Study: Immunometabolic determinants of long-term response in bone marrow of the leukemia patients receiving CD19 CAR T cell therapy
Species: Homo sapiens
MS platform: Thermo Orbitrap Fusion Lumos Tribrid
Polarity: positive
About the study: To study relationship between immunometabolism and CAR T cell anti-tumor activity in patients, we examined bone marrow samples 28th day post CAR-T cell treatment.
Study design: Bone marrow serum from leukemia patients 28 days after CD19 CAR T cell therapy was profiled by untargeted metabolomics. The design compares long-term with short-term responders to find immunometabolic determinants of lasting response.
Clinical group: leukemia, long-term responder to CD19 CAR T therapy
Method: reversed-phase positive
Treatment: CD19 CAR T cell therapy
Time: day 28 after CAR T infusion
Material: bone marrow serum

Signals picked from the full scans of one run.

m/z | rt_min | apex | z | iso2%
543.7218 | 10.07 | 2.1e6 | - | -
592.7543 | 10.07 | 1.9e6 | 3 | -
247.2268 | 10.07 | 1.8e6 | - | -
691.9700 | 10.07 | 1.7e6 | 2 | -
501.8494 | 10.07 | 1.7e6 | 2 | -
658.9660 | 10.07 | 1.6e6 | - | -
714.4891 | 10.07 | 1.6e6 | - | -
670.8033 | 10.07 | 1.5e6 | 3 | -
195.1021 | 10.07 | 1.3e6 | - | -
379.3054 | 10.07 | 1.3e6 | - | -
708.7378 | 10.07 | 1.1e6 | - | -
586.9206 | 10.07 | 1.1e6 | - | -
729.5908 | 10.08 | 2.2e6 | - | -
529.0463 | 10.08 | 1.7e6 | 3 | -
112.5195 | 10.08 | 1.4e6 | - | -
672.4637 | 10.08 | 1.1e6 | - | -
285.9090 | 10.08 | 1.0e6 | - | -
690.4948 | 10.09 | 4.1e6 | - | -
355.2843 | 10.09 | 2.6e6 | - | -
669.9569 | 10.09 | 2.0e6 | 2 | -
685.1443 | 10.09 | 1.6e6 | 3 | -
573.9236 | 10.09 | 1.2e6 | - | -
395.2770 | 10.09 | 1.0e6 | - | -
115.9640 | 10.10 | 3.9e6 | - | -
563.9056 | 10.10 | 3.2e6 | 2 | -
468.8453 | 10.10 | 2.2e6 | 2 | -
607.0954 | 10.10 | 2.2e6 | - | -
574.8964 | 10.10 | 1.7e6 | - | -
362.1571 | 10.10 | 1.5e6 | - | -
690.9969 | 10.10 | 1.3e6 | - | -
738.0089 | 10.10 | 1.1e6 | - | -
479.8362 | 10.10 | 1.1e6 | 2 | -
1126.8016 | 10.10 | 1.1e6 | - | -
793.5945 | 10.10 | 9.5e5 | - | -
879.6102 | 10.10 | 8.6e5 | 2 | -
936.6826 | 10.10 | 4.4e6 | 1 | 20
504.3089 | 10.10 | 2.5e6 | - | -
600.4685 | 10.10 | 2.4e6 | 1 | -
577.7443 | 10.10 | 2.0e6 | 3 | -
655.7936 | 10.10 | 1.8e6 | 3 | -
